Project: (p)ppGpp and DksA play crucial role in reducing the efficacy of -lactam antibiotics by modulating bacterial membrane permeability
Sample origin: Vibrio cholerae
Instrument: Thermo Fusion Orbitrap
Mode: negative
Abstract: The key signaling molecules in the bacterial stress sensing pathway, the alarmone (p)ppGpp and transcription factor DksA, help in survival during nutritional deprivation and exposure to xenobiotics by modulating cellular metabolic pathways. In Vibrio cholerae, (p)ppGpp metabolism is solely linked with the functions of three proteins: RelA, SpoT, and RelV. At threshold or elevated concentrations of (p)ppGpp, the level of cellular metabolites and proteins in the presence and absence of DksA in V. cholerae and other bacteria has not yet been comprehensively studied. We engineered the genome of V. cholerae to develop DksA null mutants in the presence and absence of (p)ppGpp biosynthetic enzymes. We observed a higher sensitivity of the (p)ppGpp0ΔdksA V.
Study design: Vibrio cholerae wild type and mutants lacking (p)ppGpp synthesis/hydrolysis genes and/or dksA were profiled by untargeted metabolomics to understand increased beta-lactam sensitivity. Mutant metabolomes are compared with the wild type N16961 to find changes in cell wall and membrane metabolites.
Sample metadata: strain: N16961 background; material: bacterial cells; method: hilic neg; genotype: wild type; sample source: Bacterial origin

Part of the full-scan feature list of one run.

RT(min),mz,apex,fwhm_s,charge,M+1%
10.24,180.8400,1.0e4,39,-,-
10.24,85.0293,5.2e3,32,-,-
10.27,83.0249,4.9e4,16,-,-
10.30,282.2522,6.5e3,330,-,-
10.33,325.1845,2.4e4,328,-,-
10.33,334.8384,1.1e4,142,-,-
10.33,191.1077,6.7e3,182,-,-
10.33,492.8555,5.5e3,97,-,-
10.33,346.9283,5.2e3,133,-,-
10.36,311.1689,3.4e4,367,-,-
10.36,297.1532,1.7e4,374,-,-
10.42,129.0556,4.4e4,37,-,-
10.42,466.8129,1.6e4,748,-,-
10.45,370.8334,1.8e4,751,-,-
10.45,474.8834,1.1e4,372,-,-
10.48,134.8945,4.6e4,19,-,-
10.48,336.7782,5.7e3,98,-,-
10.48,138.0307,5.6e3,158,-,-
10.48,240.7982,5.3e3,73,-,-
10.51,502.7897,5.1e3,25,-,-
10.53,159.9652,1.3e4,331,-,-
10.53,114.0559,7.9e3,90,-,-
10.56,588.7514,5.7e3,74,-,-
10.56,164.0464,5.4e3,115,-,-
10.56,322.8015,4.9e3,51,-,-
10.59,105.0456,5.4e3,69,-,-
10.62,134.8945,4.4e4,11,-,-
10.62,368.8358,3.1e4,762,-,-
10.65,250.9818,5.0e3,25,-,-
10.68,326.8252,1.3e4,344,-,-
10.68,320.7469,5.5e3,35,-,-
10.71,550.8137,7.2e3,41,-,-
10.71,180.0877,6.5e3,228,-,-
10.71,418.7240,6.1e3,105,-,-
10.71,468.8679,5.2e3,76,-,-
10.74,646.7933,7.6e3,127,-,-
10.74,202.9604,6.1e3,225,-,-
10.77,134.8945,4.9e4,18,-,-
10.77,144.1110,3.5e4,30,-,-
10.80,121.0405,7.0e3,280,-,-
10.83,173.0818,5.3e3,25,-,-
10.83,199.0975,5.0e3,14,-,-
10.86,129.0555,4.1e4,19,-,-
10.89,228.8481,9.9e3,262,-,-
10.89,134.9444,6.8e3,58,-,-
10.89,272.9135,5.8e3,35,-,-
10.89,221.0667,5.2e3,85,-,-
10.92,157.0869,3.9e4,326,-,-
10.92,236.9714,5.4e3,66,-,-
10.92,392.7971,5.4e3,62,-,-
10.92,348.7863,5.0e3,287,-,-
10.95,388.9129,4.9e3,83,-,-
10.98,127.0011,4.4e4,62,-,-
11.01,448.8469,8.4e3,44,-,-
11.01,224.7904,5.2e3,28,-,-
11.04,101.0242,5.3e4,87,-,-
11.04,518.6985,5.3e3,101,-,-
11.07,141.0304,5.0e3,44,-,-
11.07,550.7956,4.9e3,69,-,-
11.10,372.8312,5.1e3,103,-,-
11.10,622.7498,5.1e3,69,-,-
11.12,132.0566,9.0e3,50,-,-
11.12,172.1059,5.8e3,53,-,-
11.12,238.8011,5.6e3,223,-,-
11.15,434.8648,5.3e3,48,-,-
11.18,115.0399,4.7e4,119,-,-
11.21,116.9594,8.2e3,122,-,-
11.21,185.0819,5.9e3,138,-,-
11.21,215.0328,5.1e3,108,-,-
11.24,127.0011,3.9e4,103,-,-
11.24,144.0746,5.2e3,114,-,-
11.27,378.9045,5.7e3,161,-,-
11.30,326.1879,6.3e3,269,-,-
11.30,400.7579,5.9e3,289,-,-
11.30,426.8009,5.2e3,35,-,-
11.36,116.9723,5.5e4,23,-,-
11.36,85.0293,5.9e3,421,-,-
11.39,83.0249,4.9e4,71,-,-
11.39,123.9019,8.5e3,321,-,-
11.39,272.9135,5.0e3,108,-,-
11.39,396.8575,4.9e3,12,-,-
11.39,384.7840,4.9e3,126,-,-
11.42,143.0712,4.2e4,172,-,-
11.42,330.8981,5.2e3,119,-,-
11.45,173.0818,5.8e3,44,-,-
11.48,101.0242,5.1e4,37,-,-
11.48,320.7469,5.8e3,110,-,-
11.51,240.7982,5.5e3,202,-,-
11.54,670.8378,5.6e3,23,-,-
11.54,96.9599,5.2e3,57,-,-
11.57,169.8771,1.8e4,536,-,-
11.57,103.0035,5.6e3,44,-,-
11.57,312.8488,5.1e3,98,-,-
11.60,131.0348,6.7e3,103,-,-
11.60,205.1598,5.3e3,108,-,-
11.63,134.8945,4.5e4,55,-,-
11.63,566.7877,8.3e3,145,-,-
11.69,404.7470,5.2e3,25,-,-
11.72,288.8875,1.1e4,613,-,-
11.72,157.0517,5.1e3,39,-,-
